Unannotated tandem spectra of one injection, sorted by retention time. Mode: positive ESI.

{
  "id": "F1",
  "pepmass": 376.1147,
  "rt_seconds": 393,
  "MZ": [115.0380, 167.0333, 194.0409, 211.0417, 221.1111, 222.0676, 245.0847, 267.0554, 291.0853, 297.0447, 333.1604, 340.0158, 367.1071, 376.1187],
  "abundance": [88, 86, 83, 127, 83, 88, 88, 130, 104, 99, 83, 88, 281, 999]
}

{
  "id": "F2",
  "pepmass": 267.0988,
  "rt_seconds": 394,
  "MZ": [139.1145, 146.0311, 163.0745, 177.0884, 177.1278, 177.1630, 179.0385, 194.0995, 196.1071, 208.9547, 243.2986, 265.1382, 265.1878, 267.0987],
  "abundance": [29, 43, 112, 35, 25, 30, 25, 25, 28, 35, 25, 28, 26, 999]
}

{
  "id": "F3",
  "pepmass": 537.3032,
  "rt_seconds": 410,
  "MZ": [227.0303, 259.0922, 269.2123, 281.0789, 282.0869, 299.0876, 533.3602, 534.3683, 535.2943, 535.3706, 537.3043],
  "abundance": [135, 40, 53, 697, 87, 89, 54, 999, 46, 316, 714]
}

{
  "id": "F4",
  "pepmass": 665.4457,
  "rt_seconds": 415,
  "MZ": [221.0848, 229.0941, 252.9399, 264.0630, 274.0625, 316.0996, 345.2391, 401.1210, 411.0993, 434.3717, 462.9250, 627.3174, 663.4129, 665.4445],
  "abundance": [11, 13, 15, 12, 10, 12, 18, 12, 13, 10, 10, 12, 11, 999]
}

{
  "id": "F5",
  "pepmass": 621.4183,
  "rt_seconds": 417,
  "MZ": [324.1273, 337.2138, 340.1218, 352.1166, 369.1248, 383.2518, 389.1298, 391.6756, 423.0977, 477.9855, 615.2185, 619.2389, 619.3036, 621.4186],
  "abundance": [24, 11, 14, 21, 17, 12, 12, 13, 12, 13, 14, 13, 12, 999]
}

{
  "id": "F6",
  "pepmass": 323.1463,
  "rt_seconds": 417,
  "MZ": [155.0832, 183.0773, 197.0544, 215.0380, 217.0527, 239.0688, 271.0941, 281.0801, 282.0728, 294.0773, 295.0809, 297.1144, 299.0905, 323.1482],
  "abundance": [47, 70, 68, 46, 47, 74, 70, 268, 61, 63, 44, 60, 57, 999]
}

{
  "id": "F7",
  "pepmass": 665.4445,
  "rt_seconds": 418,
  "MZ": [168.1755, 203.1794, 286.1840, 313.1434, 349.1389, 350.1469, 351.1416, 355.1516, 356.1619, 401.1100, 404.2539, 450.6565, 663.2535, 665.4451],
  "abundance": [18, 22, 17, 24, 106, 43, 25, 51, 19, 24, 41, 16, 16, 999]
}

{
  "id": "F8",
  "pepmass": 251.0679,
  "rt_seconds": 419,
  "MZ": [153.0553, 158.0966, 173.0929, 185.0810, 190.0786, 195.0678, 197.1211, 229.1564, 242.1485, 249.1145],
  "abundance": [383, 164, 533, 356, 533, 999, 315, 342, 493, 328]
}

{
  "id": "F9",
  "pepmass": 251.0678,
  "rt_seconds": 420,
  "MZ": [87.0402, 97.0255, 112.9912, 122.1031, 152.9580, 153.0188, 188.0235, 205.0158, 205.0800, 205.1218, 207.0546, 207.1402, 234.0416, 251.0679],
  "abundance": [56, 68, 65, 80, 59, 65, 56, 65, 61, 59, 108, 68, 65, 999]
}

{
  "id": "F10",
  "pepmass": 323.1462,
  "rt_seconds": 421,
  "MZ": [201.0887, 239.0745, 241.0496, 255.0622, 259.0968, 271.0945, 281.0793, 282.0807, 285.1161, 290.0814, 294.0779, 297.1110, 321.1987, 323.1476],
  "abundance": [32, 41, 74, 33, 38, 85, 427, 82, 32, 42, 46, 36, 32, 999]
}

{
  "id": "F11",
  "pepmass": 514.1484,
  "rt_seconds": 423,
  "MZ": [89.0605, 133.0849, 185.1898, 244.0596, 245.0620, 259.0955, 272.0553, 273.0629, 274.0661, 282.0862, 511.3489, 511.3822, 512.4017, 514.1502],
  "abundance": [361, 185, 135, 421, 120, 407, 679, 470, 128, 134, 126, 178, 128, 999]
}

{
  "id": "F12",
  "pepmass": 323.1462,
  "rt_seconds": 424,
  "MZ": [134.0610, 155.0849, 241.0487, 255.0587, 259.0948, 277.1747, 281.0772, 282.0765, 290.0772, 294.0765, 297.1111, 299.0632, 299.0901, 323.1463],
  "abundance": [32, 41, 56, 41, 46, 39, 460, 65, 54, 56, 51, 32, 94, 999]
}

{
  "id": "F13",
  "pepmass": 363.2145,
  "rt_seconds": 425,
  "MZ": [157.0380, 171.0976, 229.0855, 255.2200, 260.1344, 299.0990, 310.1019, 338.9875, 360.6843, 361.1583, 361.1823, 361.2375, 361.3251, 363.2153],
  "abundance": [54, 54, 57, 56, 70, 54, 59, 76, 66, 91, 67, 344, 60, 999]
}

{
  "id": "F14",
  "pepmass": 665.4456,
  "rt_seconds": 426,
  "MZ": [91.0369, 97.0298, 127.0394, 145.0501, 183.0624, 259.0997, 337.1006, 339.2962, 340.2876, 345.2385, 407.1874, 483.3350, 663.4000, 665.4454],
  "abundance": [48, 37, 44, 50, 47, 40, 33, 69, 60, 87, 44, 49, 165, 999]
}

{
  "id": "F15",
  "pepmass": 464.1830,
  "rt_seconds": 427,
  "MZ": [222.0901, 265.0829, 266.0896, 273.0568, 464.1846],
  "abundance": [175, 999, 88, 45, 726]
}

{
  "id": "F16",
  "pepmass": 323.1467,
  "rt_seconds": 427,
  "MZ": [89.0579, 145.0953, 203.0388, 213.0504, 217.0485, 239.0705, 241.0465, 253.0541, 271.0991, 281.0798, 294.0699, 297.1069, 299.0897, 323.1462],
  "abundance": [63, 68, 106, 93, 61, 107, 161, 58, 73, 656, 235, 155, 122, 999]
}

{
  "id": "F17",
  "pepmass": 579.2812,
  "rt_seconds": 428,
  "MZ": [155.0574, 173.0183, 217.0544, 266.0002, 321.1472, 323.1419, 329.1490, 340.1487, 349.1381, 350.1465, 353.2663, 411.1577, 577.3923, 579.2849],
  "abundance": [94, 94, 109, 101, 197, 113, 90, 120, 999, 310, 598, 88, 930, 877]
}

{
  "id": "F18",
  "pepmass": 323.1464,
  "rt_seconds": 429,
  "MZ": [155.0854, 201.1601, 213.0535, 227.0764, 239.0671, 271.0947, 281.0760, 282.0749, 294.0704, 297.1125, 299.0895, 321.1455, 321.2410, 323.1469],
  "abundance": [55, 58, 75, 66, 90, 97, 545, 94, 96, 81, 154, 74, 63, 999]
}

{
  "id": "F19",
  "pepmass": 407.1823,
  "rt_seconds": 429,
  "MZ": [101.0573, 133.0991, 152.1053, 155.0817, 175.0816, 228.0367, 229.0842, 244.1084, 280.0664, 347.0776, 349.1398, 405.1707, 405.2577, 407.1822],
  "abundance": [57, 88, 70, 60, 57, 54, 118, 55, 64, 57, 93, 95, 89, 999]
}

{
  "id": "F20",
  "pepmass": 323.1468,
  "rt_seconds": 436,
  "MZ": [121.0669, 185.0583, 213.0537, 217.0503, 229.0476, 239.0672, 241.0501, 271.0919, 281.0779, 282.0789, 291.0830, 297.1118, 299.0880, 323.1462],
  "abundance": [47, 82, 59, 61, 57, 87, 79, 101, 526, 107, 46, 64, 115, 999]
}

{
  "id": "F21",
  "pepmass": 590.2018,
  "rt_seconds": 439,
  "MZ": [243.1712, 268.0594, 280.0685, 293.0678, 294.0751, 308.0892, 310.1096, 324.1217, 325.1263, 331.2265, 332.2297, 338.0999, 544.1553, 590.2006],
  "abundance": [65, 62, 39, 52, 119, 78, 119, 394, 89, 113, 33, 58, 51, 999]
}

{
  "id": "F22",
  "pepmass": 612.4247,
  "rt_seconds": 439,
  "MZ": [135.1184, 147.1209, 159.1163, 173.1327, 211.1900, 281.0736, 295.2414, 349.1414, 351.1402, 499.2417, 510.3608, 609.3702, 610.3065, 612.4304],
  "abundance": [96, 88, 65, 60, 62, 71, 71, 66, 59, 75, 64, 74, 68, 999]
}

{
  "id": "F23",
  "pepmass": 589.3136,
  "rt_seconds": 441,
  "MZ": [81.0307, 111.0408, 169.0819, 243.1707, 280.1042, 281.0781, 324.1204, 326.1405, 331.2251, 332.2264, 338.0991, 453.1684, 586.2542, 587.2490],
  "abundance": [268, 155, 103, 207, 63, 73, 75, 114, 999, 101, 74, 67, 88, 67]
}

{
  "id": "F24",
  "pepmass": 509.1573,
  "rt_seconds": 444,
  "MZ": [195.0026, 251.0688, 265.0821, 266.0923, 269.0752, 280.1316, 281.0766, 282.0854, 490.2303, 506.3146, 507.1767, 507.3053],
  "abundance": [51, 155, 307, 55, 46, 51, 361, 58, 51, 50, 999, 65]
}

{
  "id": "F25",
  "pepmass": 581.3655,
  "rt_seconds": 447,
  "MZ": [121.1001, 265.2530, 266.2527, 274.0689, 284.0620, 289.1432, 321.1416, 323.1545, 339.2861, 350.1445, 354.1354, 357.3126, 579.4195, 581.3672],
  "abundance": [41, 60, 46, 47, 48, 42, 56, 60, 79, 45, 58, 45, 80, 999]
}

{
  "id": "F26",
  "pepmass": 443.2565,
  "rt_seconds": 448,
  "MZ": [95.0866, 98.9821, 155.0108, 173.1278, 175.1465, 183.0415, 229.0827, 243.2095, 261.2227, 383.3280, 407.2993, 428.3135, 441.2595, 443.2605],
  "abundance": [153, 184, 549, 132, 165, 999, 212, 137, 240, 151, 132, 144, 196, 172]
}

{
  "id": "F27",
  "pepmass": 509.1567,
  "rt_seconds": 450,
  "MZ": [249.0758, 251.0689, 255.2254, 256.2318, 259.1003, 268.2967, 281.0782, 282.0800, 299.0861, 312.2911, 506.2288, 506.3161, 506.4476, 507.2808],
  "abundance": [86, 612, 197, 126, 87, 116, 999, 90, 274, 133, 111, 101, 128, 103]
}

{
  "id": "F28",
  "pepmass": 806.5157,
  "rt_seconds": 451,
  "MZ": [361.2362, 368.2296, 404.2271, 481.3173, 518.3691, 551.3340, 552.3372, 644.3967, 665.4340, 666.4424, 708.4885, 778.5143, 779.5187, 806.5147],
  "abundance": [18, 20, 17, 23, 27, 71, 31, 17, 62, 27, 21, 65, 22, 999]
}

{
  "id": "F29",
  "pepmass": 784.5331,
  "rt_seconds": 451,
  "MZ": [86.0942, 120.0798, 185.1283, 199.1807, 225.1939, 227.1762, 233.1635, 261.1570, 267.2416, 298.2132, 327.1534, 332.1968, 335.2557, 784.5311],
  "abundance": [157, 162, 140, 222, 117, 125, 221, 165, 102, 124, 142, 96, 99, 999]
}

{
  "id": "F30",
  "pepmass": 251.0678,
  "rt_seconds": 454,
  "MZ": [107.0851, 113.9816, 118.9233, 122.1037, 164.9603, 175.9790, 182.9773, 191.1439, 192.9359, 218.9889, 226.0582, 240.1367, 249.1813, 251.0707],
  "abundance": [91, 70, 105, 91, 73, 117, 137, 96, 79, 123, 79, 129, 114, 999]
}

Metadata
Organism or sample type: Citrus sinensis
Acquired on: maXis 4G
Preparation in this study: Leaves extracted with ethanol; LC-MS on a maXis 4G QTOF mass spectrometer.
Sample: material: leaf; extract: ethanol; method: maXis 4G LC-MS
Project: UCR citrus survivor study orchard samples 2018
